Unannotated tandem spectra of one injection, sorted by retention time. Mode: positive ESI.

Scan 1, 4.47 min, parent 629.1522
Large [>33%]	337.0629
Medium [8-33%]	315.0804 338.0652
Small [<8%]	53.0313 54.0274 84.0824 193.9129 204.0250 289.9421 348.8871 443.7424 521.4278

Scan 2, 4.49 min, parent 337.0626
Large [>33%]	337.0626
Medium [8-33%]	132.0036 175.0461 203.0775 204.0249 279.0569
Small [<8%]	80.9482 138.0530 146.0191 160.0348 178.0091 217.0567 221.0878 233.0513 247.0673 261.0467 265.0653 317.0574

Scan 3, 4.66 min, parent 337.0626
Large [>33%]	337.0625
Medium [8-33%]	132.0036 203.0776 204.0250 279.0567
Small [<8%]	62.9822 80.9481 138.0531 146.0193 160.0347 164.0298 175.0460 178.0092 217.0561 221.0873 233.0513 247.0667 265.0650

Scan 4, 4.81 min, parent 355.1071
Large [>33%]	90.9767 220.9349 259.1193 305.0706
Medium [8-33%]	243.0877 244.0954 257.1039 260.1226 288.9225 306.0735 308.9007
Small [<8%]	80.9481 124.9132 130.8558 181.9798 242.8278 323.0802 352.9036

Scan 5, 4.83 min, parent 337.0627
Large [>33%]	337.0627
Medium [8-33%]	132.0036 138.0531 203.0772 204.0248 279.0568
Small [<8%]	62.9822 80.9481 91.8920 146.0193 175.0457 178.0090 217.0562 221.0874 233.0514 247.0675 261.0461 317.0571

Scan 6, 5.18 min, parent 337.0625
Large [>33%]	337.0626
Medium [8-33%]	101.0599 132.0038 203.0774 204.0249 247.0668 279.0571
Small [<8%]	62.9822 80.9482 90.9769 114.0869 129.1034 138.0529 146.0195 164.0302 175.0457 221.0872 261.0462

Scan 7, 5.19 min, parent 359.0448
Large [>33%]	269.0485 359.0449
Medium [8-33%]	90.9767 199.9909 204.0248 257.0490 287.0591 299.2014 301.0387 315.0537
Small [<8%]	60.9485 62.9822 121.1017 121.1074 132.0034 236.1942 255.0337 328.9467

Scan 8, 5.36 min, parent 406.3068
Large [>33%]	301.2166
Medium [8-33%]	90.9769 150.8712 235.1933 302.2204
Small [<8%]	51.0711 52.9814 57.0321 62.9341 117.8586 210.9410 339.4097 359.1270

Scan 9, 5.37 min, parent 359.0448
Large [>33%]	269.0481 359.0444
Medium [8-33%]	62.9823 80.9480 90.9769 169.8433 175.0454 199.9914 204.0250 287.0598 301.0384 338.3868
Small [<8%]	95.0860 111.0802 204.2526

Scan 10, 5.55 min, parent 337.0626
Large [>33%]	337.0626
Medium [8-33%]	80.9481 90.9767 132.0037 138.0530 203.0774 204.0250 279.0562
Small [<8%]	82.0682 82.9452 89.0951 93.0527 109.9173 185.9989 194.9504 251.2542

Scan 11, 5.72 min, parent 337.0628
Large [>33%]	337.0621
Medium [8-33%]	80.9480 82.9451 91.8908 132.0034 138.0532 140.0683 175.0459 204.0249 279.0576 304.1325
Small [<8%]	56.0732 56.9660 63.9334 103.0288 119.9530 146.0190

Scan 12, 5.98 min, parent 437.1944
Large [>33%]	437.1939
Medium [8-33%]	80.9480 90.9768 164.9209 184.0773 220.9349 254.8568
Small [<8%]	56.0687 88.0378 89.9868 116.0041 300.3301 342.1634

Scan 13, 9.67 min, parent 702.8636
Large [>33%]	90.9767 158.9642 226.9517
Medium [8-33%]	362.9273
Small [<8%]	294.9386

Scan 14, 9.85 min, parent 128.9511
Large [>33%]	87.0042 113.9640
Medium [8-33%]	77.9990 88.9527 96.0095
Small [<8%]	86.0065 98.0137 110.0203 111.9686 112.9670

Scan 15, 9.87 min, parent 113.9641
Large [>33%]	71.0295
Medium [8-33%]	72.0282 72.0811 72.9375 80.0347 90.9478
Small [<8%]	62.0243 70.0655 94.0452 100.0245 113.9640

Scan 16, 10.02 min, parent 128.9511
Large [>33%]	87.0042 113.9640
Medium [8-33%]	77.9990 88.9527 96.0094
Small [<8%]	86.0065 87.0554 97.0077 100.0245

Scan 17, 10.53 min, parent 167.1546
Large [>33%]	84.9599
Medium [8-33%]	102.9705 143.9972 167.1546
Small [<8%]	109.0651 120.9811 125.9866

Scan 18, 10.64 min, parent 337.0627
Large [>33%]	337.0626
Medium [8-33%]	132.0035 146.0195 175.0458 197.0776 204.0253 215.0874 279.0572
Small [<8%]	138.0531 174.9849 178.0091 203.0779 205.0286 206.1764 221.0848 249.1749

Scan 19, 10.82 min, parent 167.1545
Large [>33%]	84.9599
Medium [8-33%]	102.9704 143.9972 167.1546
Small [<8%]	109.0650 120.9811 125.9866

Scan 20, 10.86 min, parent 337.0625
Large [>33%]	337.0626
Medium [8-33%]	132.0037 138.0531 203.0776 204.0249 215.0875 267.0455 279.0563
Small [<8%]	50.9366 55.0484 55.9530 59.9919 197.0763 265.0647 317.0558

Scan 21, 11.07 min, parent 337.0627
Large [>33%]	337.0625
Medium [8-33%]	132.0036 204.0246 215.0871 247.0678 267.0464 279.0570
Small [<8%]	104.8687 146.0189 175.0456 197.0776 197.1968 202.1708 203.0779 239.2847 317.0567

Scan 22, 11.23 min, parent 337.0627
Large [>33%]	337.0625
Medium [8-33%]	132.0036 197.0768 203.0776 204.0253 215.0874 267.0461
Small [<8%]	62.9821 79.9245 101.9048 138.0530 164.8102 175.0457 229.2603 233.0513 233.2068 258.7261 279.0566

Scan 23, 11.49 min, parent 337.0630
Large [>33%]	337.0628
Medium [8-33%]	132.0037 175.0460 197.0766 203.0780 204.0249 215.0873 221.0878 267.0461 279.0568 317.0564
Small [<8%]	50.9820 80.9483 84.1196

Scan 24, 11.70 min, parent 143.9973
Large [>33%]	84.9599 100.1122
Medium [8-33%]	102.9705 114.1155
Small [<8%]	72.0812 120.9811 121.9665 125.9866

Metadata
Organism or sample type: Rattus norvegicus
Acquired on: Q Exactive
Sample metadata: sex: female
Project: Nicotine Feeding Response Metabolomics
MassIVE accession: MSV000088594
